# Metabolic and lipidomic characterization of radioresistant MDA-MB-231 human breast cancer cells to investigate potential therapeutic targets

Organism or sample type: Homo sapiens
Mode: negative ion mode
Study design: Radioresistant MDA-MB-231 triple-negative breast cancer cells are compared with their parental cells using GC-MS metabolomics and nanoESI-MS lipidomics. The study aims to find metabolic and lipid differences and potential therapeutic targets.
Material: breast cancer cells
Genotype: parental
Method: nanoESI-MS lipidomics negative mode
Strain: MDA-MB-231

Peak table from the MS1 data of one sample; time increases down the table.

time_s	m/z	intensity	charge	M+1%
70	551.8	2.5e3	-	-
70	1040.9	2.4e3	-	-
70	812.6	2.3e3	1	74
70	580.8	2.8e3	-	-
70	626.3	2.5e3	-	-
70	599.5	2.3e3	-	-
70	1065.9	2.2e3	-	-
70	589.2	3.7e3	-	-
70	581.1	2.7e3	-	-
70	576.6	2.5e3	-	-
70	551.5	2.1e3	-	-
70	836.5	4.7e3	-	-
70	557.3	4.1e3	-	-
70	805.6	3.2e3	-	-
70	534.2	2.9e3	-	-
70	1053.9	2.3e3	-	-
70	655.2	2.2e3	-	-
70	508.1	2.2e3	-	-
70	550.3	3.4e3	-	-
70	818.8	3.0e3	-	-
70	1066.3	2.9e3	-	-
70	578.1	5.6e3	-	-
70	758.9	3.6e3	-	-
70	863.3	3.0e3	-	-
70	540.2	3.0e3	-	-
70	619.2	2.8e3	-	-
71	622.0	2.3e3	-	-
71	1038.6	2.1e3	-	-
71	745.7	2.1e3	-	-
71	716.5	2.1e3	-	-
71	616.0	5.7e3	1	54
71	611.4	5.2e3	-	-
71	539.2	5.1e3	-	-
71	557.1	3.4e3	-	-
71	719.6	3.3e3	-	-
71	750.5	2.9e3	-	-
71	550.8	2.8e3	-	-
71	622.4	2.7e3	-	-
71	581.6	2.2e3	-	-
71	835.7	5.5e3	-	-
71	597.2	3.1e3	-	-
71	579.0	3.1e3	-	-
71	836.2	2.6e3	-	-
71	558.7	4.9e3	-	-
71	593.5	3.0e3	-	-
71	538.2	5.5e3	-	-
71	616.5	3.5e3	-	-
71	577.3	3.3e3	-	-
71	806.4	2.9e3	-	-
71	1067.3	2.7e3	-	-
71	834.1	2.6e3	-	-
71	722.6	2.6e3	-	-
71	484.4	2.2e3	-	-
71	561.6	4.7e3	-	-
71	790.4	4.3e3	-	-
71	509.5	4.2e3	-	-
71	776.7	3.4e3	-	-
71	581.1	3.1e3	-	-
71	600.3	2.8e3	-	-
71	553.1	2.2e3	-	-
71	511.0	5.4e3	-	-
71	818.4	4.6e3	1	41
71	718.6	4.1e3	-	-
71	1062.7	2.3e3	-	-
71	636.8	2.1e3	-	-
71	567.2	4.6e3	-	-
71	534.3	3.6e3	-	-
71	721.6	2.6e3	-	-
71	722.5	2.4e3	-	-
71	639.3	2.2e3	-	-
71	859.6	2.1e3	-	-
72	1064.7	2.6e3	-	-
72	890.7	2.2e3	-	-
72	608.2	5.5e3	-	-
72	835.6	5.2e3	-	-
72	560.5	4.7e3	-	-
72	587.8	4.1e3	-	-
72	540.1	3.2e3	-	-
72	618.2	3.0e3	-	-
72	596.2	5.7e3	-	-
72	509.1	5.3e3	-	-
72	861.6	4.0e3	1	39
72	784.1	3.8e3	-	-
72	749.7	2.6e3	-	-
72	606.7	4.2e3	-	-
72	484.2	2.7e3	-	-
72	838.5	2.6e3	-	-
72	804.5	2.3e3	-	-
72	586.3	5.7e3	-	-
72	610.3	5.3e3	-	-
72	775.5	3.9e3	-	-
72	589.3	2.8e3	-	-
72	766.5	2.2e3	-	-
72	1037.2	2.1e3	-	-
72	647.8	2.1e3	-	-
72	1058.8	2.1e3	-	-
72	581.9	3.3e3	-	-
72	833.2	2.8e3	-	-
72	636.1	2.8e3	-	-
72	511.3	5.2e3	-	-
72	558.2	4.7e3	-	-
72	1040.5	3.1e3	1	77
72	911.7	2.5e3	-	-
72	538.1	4.7e3	-	-
72	784.1	3.8e3	-	-
72	833.7	3.5e3	-	-
72	810.5	3.1e3	1	68
72	512.1	3.0e3	-	-
72	634.2	2.8e3	-	-
72	598.1	2.5e3	-	-
72	832.8	2.3e3	-	-
73	1014.4	2.1e3	-	-
73	566.4	5.5e3	-	-
73	538.2	5.2e3	-	-
73	748.6	5.0e3	-	-
73	556.9	4.2e3	-	-
73	1041.0	2.2e3	-	-
73	578.8	2.1e3	-	-
73	808.0	5.3e3	-	-
73	582.2	4.9e3	-	-
73	785.0	4.8e3	-	-
73	790.0	2.8e3	-	-
73	637.1	2.4e3	-	-
73	640.2	2.3e3	-	-
73	1064.8	2.1e3	-	-
73	789.4	4.8e3	-	-
73	592.3	4.6e3	-	-
73	551.2	3.5e3	-	-
73	591.1	3.2e3	-	-
73	507.1	3.1e3	-	-
73	1068.8	2.5e3	-	-
73	762.5	2.5e3	1	71
73	638.1	2.3e3	-	-
73	721.5	2.3e3	-	-
73	1088.9	2.1e3	-	-
73	748.5	4.5e3	-	-
73	818.5	4.2e3	-	-
73	597.3	3.4e3	-	-
73	569.2	3.1e3	-	-
73	835.6	5.2e3	1	74
73	534.2	5.1e3	-	-
73	612.5	4.1e3	-	-
73	719.6	2.9e3	-	-
73	623.1	2.3e3	-	-
73	510.3	2.9e3	-	-
73	834.8	2.9e3	-	-
73	631.3	2.9e3	-	-
73	744.6	2.4e3	-	-
74	550.1	3.8e3	-	-
74	861.2	2.5e3	1	75
74	746.5	2.1e3	-	-
74	616.0	5.6e3	-	-
74	807.5	4.8e3	-	-
74	612.0	4.5e3	-	-
74	580.3	4.4e3	-	-
74	509.4	4.0e3	-	-
74	1064.5	2.8e3	-	-
74	807.9	5.5e3	-	-
74	558.5	5.2e3	-	-
74	552.0	3.6e3	1	38
74	577.5	2.5e3	-	-
74	576.9	2.4e3	-	-
74	507.0	2.3e3	-	-
74	816.4	2.3e3	-	-
74	732.5	2.1e3	-	-
74	560.5	4.2e3	-	-
74	580.7	2.8e3	-	-
74	576.7	2.6e3	-	-
74	621.0	2.4e3	-	-
74	1012.6	2.2e3	-	-
74	778.5	2.1e3	-	-
74	791.5	2.1e3	-	-
74	863.6	5.6e3	-	-
74	590.2	4.1e3	-	-
74	719.7	2.8e3	-	-
74	764.5	2.5e3	1	65
74	589.6	2.4e3	-	-
74	636.9	2.3e3	-	-
74	1037.4	2.2e3	-	-
74	628.2	2.1e3	-	-
74	578.1	5.5e3	-	-
74	578.3	4.4e3	-	-
74	607.0	4.3e3	-	-
74	761.1	4.2e3	1	70
74	589.2	3.6e3	-	-
74	576.3	3.4e3	-	-
74	599.2	2.7e3	-	-
74	626.2	2.6e3	-	-
74	775.1	2.5e3	-	-
74	561.7	4.1e3	-	-
74	861.6	3.7e3	1	70
74	631.0	3.4e3	-	-
74	805.6	3.3e3	-	-
74	883.6	2.6e3	-	-
74	804.5	2.3e3	-	-
74	749.6	2.2e3	-	-
75	611.0	5.6e3	-	-
75	567.8	3.1e3	-	-
75	508.6	2.9e3	-	-
75	814.5	2.5e3	-	-
75	609.7	4.4e3	-	-
75	579.9	3.3e3	-	-
75	606.4	2.7e3	-	-
75	1062.5	2.5e3	-	-
75	619.1	2.2e3	-	-
75	745.8	2.2e3	-	-
75	785.3	5.5e3	-	-
75	552.2	4.0e3	-	-
75	758.1	3.7e3	-	-
75	559.8	3.4e3	-	-
75	1014.6	2.8e3	-	-
75	633.2	2.7e3	-	-
75	548.4	2.1e3	-	-
75	568.2	5.7e3	-	-
75	808.4	5.4e3	-	-
75	538.8	4.1e3	-	-
75	806.2	2.7e3	-	-
75	600.3	2.4e3	-	-
75	606.0	2.3e3	-	-
75	580.4	3.7e3	-	-
75	617.2	2.9e3	-	-
75	757.8	2.7e3	-	-
75	624.2	2.6e3	1	59
75	776.4	2.4e3	-	-
75	641.2	2.4e3	-	-
75	1066.4	2.2e3	-	-
75	844.5	2.2e3	-	-
75	913.7	2.1e3	-	-
75	621.9	2.1e3	-	-
75	811.4	2.4e3	1	63
75	774.7	2.4e3	-	-
75	624.9	2.3e3	-	-
75	792.5	2.3e3	-	-
75	883.8	2.1e3	-	-
75	510.2	4.1e3	-	-
75	640.0	3.4e3	-	-
75	575.8	3.1e3	-	-
75	1040.9	2.9e3	-	-
75	634.2	2.5e3	-	-
75	857.7	2.2e3	-	-
75	863.2	2.1e3	-	-
75	775.7	3.2e3	1	78
75	549.1	2.9e3	-	-
75	579.8	2.7e3	-	-
75	831.4	2.5e3	-	-
76	595.3	5.3e3	-	-
76	593.6	4.5e3	-	-
76	761.7	4.4e3	-	-
76	889.6	3.6e3	-	-
76	790.1	3.3e3	-	-
76	837.5	3.3e3	1	65
76	1064.7	2.6e3	1	91
76	623.7	2.2e3	-	-
76	836.5	3.7e3	-	-
76	615.5	3.2e3	-	-
76	533.2	2.9e3	-	-
76	507.1	2.2e3	-	-
76	556.7	3.5e3	-	-
76	1014.5	2.1e3	-	-
76	636.0	2.1e3	-	-
76	883.6	3.1e3	-	-
76	1038.1	2.1e3	-	-
76	582.6	4.9e3	-	-
76	818.5	3.9e3	-	-
76	831.5	3.5e3	1	68
76	1038.6	2.8e3	-	-
76	833.2	2.5e3	-	-
76	722.7	2.1e3	-	-
76	774.5	2.6e3	-	-
76	765.5	2.2e3	-	-
76	583.4	4.9e3	-	-
76	861.7	3.3e3	-	-
76	719.7	2.8e3	-	-
76	606.0	2.7e3	-	-
76	804.4	2.3e3	-	-
76	1055.6	2.2e3	-	-
76	1062.6	2.1e3	1	105
76	888.6	3.7e3	-	-
76	600.0	3.5e3	-	-
76	592.6	3.2e3	-	-
76	833.5	3.1e3	-	-
76	632.1	2.9e3	-	-
76	812.5	2.6e3	-	-
76	549.1	2.6e3	-	-
76	1037.7	2.2e3	-	-
76	821.6	2.1e3	-	-
76	693.7	2.1e3	-	-
77	511.1	5.0e3	-	-
77	1040.6	2.7e3	1	92
77	621.9	2.2e3	-	-
77	658.2	2.1e3	-	-
77	588.1	4.4e3	-	-
77	576.0	4.3e3	-	-
77	834.4	3.1e3	-	-
77	577.2	3.0e3	-	-
77	833.8	2.3e3	-	-
77	863.7	5.2e3	-	-
77	597.2	3.5e3	-	-
77	809.7	3.3e3	-	-
77	889.7	3.1e3	1	56
77	557.9	2.4e3	-	-
77	1062.6	2.2e3	-	-
77	1041.0	2.2e3	-	-
77	536.2	5.8e3	-	-
77	540.2	3.3e3	-	-
77	558.4	3.3e3	-	-
77	631.0	3.1e3	-	-
77	607.6	3.0e3	-	-
77	591.7	3.0e3	-	-
77	644.2	2.2e3	-	-
77	746.9	2.1e3	-	-
77	747.5	5.6e3	-	-
77	593.7	5.5e3	-	-
77	509.3	5.3e3	-	-
77	607.5	3.7e3	-	-
77	642.0	3.0e3	-	-
77	551.5	2.8e3	-	-
77	835.1	2.3e3	-	-
77	608.6	5.5e3	-	-
77	606.9	4.9e3	-	-
77	777.5	2.7e3	-	-
77	581.2	2.7e3	-	-
77	718.3	2.4e3	-	-
77	789.4	5.1e3	1	76
77	805.4	4.0e3	-	-
77	616.9	3.3e3	-	-
77	810.3	3.2e3	-	-
77	533.1	2.7e3	-	-
77	624.0	2.6e3	-	-
77	598.1	2.6e3	-	-
78	864.7	3.8e3	-	-
78	775.7	3.1e3	-	-
78	633.3	3.0e3	-	-
78	750.6	2.6e3	1	65
78	625.9	2.2e3	-	-
78	746.5	2.1e3	-	-
78	579.1	3.3e3	-	-
78	757.6	3.0e3	-	-
78	648.0	2.4e3	-	-
78	612.2	5.0e3	-	-
78	832.4	2.8e3	-	-
78	510.6	2.6e3	-	-
78	804.5	2.4e3	-	-
78	818.5	4.9e3	-	-
78	864.9	2.8e3	-	-
78	508.2	2.1e3	-	-
78	551.1	4.0e3	-	-
78	591.6	3.1e3	-	-
78	638.1	2.4e3	-	-
78	621.1	2.1e3	-	-
78	592.2	4.8e3	-	-
78	807.0	3.1e3	-	-
78	618.4	2.9e3	-	-
78	811.1	2.2e3	-	-
78	808.4	4.6e3	-	-
78	761.6	4.1e3	1	45
78	534.1	3.4e3	-	-
78	632.7	3.0e3	-	-
78	1064.5	2.9e3	-	-
78	484.2	2.2e3	-	-
79	761.2	5.5e3	-	-
79	863.6	5.3e3	-	-
79	835.6	5.0e3	-	-
79	861.6	4.1e3	-	-
79	613.2	3.9e3	-	-
79	510.6	3.5e3	-	-
79	889.6	3.4e3	-	-
79	510.2	3.0e3	-	-
79	1066.4	2.9e3	1	88
79	642.3	2.3e3	-	-
79	777.5	2.2e3	-	-
79	567.3	4.4e3	-	-
79	550.2	3.8e3	-	-
79	614.1	3.5e3	-	-
79	742.7	2.3e3	-	-
79	561.7	5.4e3	-	-
79	560.5	4.2e3	-	-
79	810.3	3.2e3	-	-
79	1041.8	2.4e3	-	-
79	637.1	2.1e3	-	-
79	748.6	4.3e3	1	39
79	589.3	3.6e3	-	-
79	783.8	3.1e3	-	-
79	1040.2	2.4e3	-	-
79	598.4	2.1e3	-	-
79	511.2	4.9e3	-	-
79	758.5	3.7e3	-	-
79	819.5	3.2e3	-	-
79	887.1	3.0e3	-	-
79	638.9	2.3e3	-	-
79	596.4	5.4e3	-	-
79	761.2	4.8e3	-	-
79	583.9	4.7e3	-	-
79	606.2	2.9e3	-	-
79	791.5	2.8e3	-	-
79	575.6	2.8e3	-	-
79	533.4	2.5e3	-	-
79	583.1	5.8e3	-	-
79	746.5	2.6e3	-	-
79	599.1	2.5e3	-	-
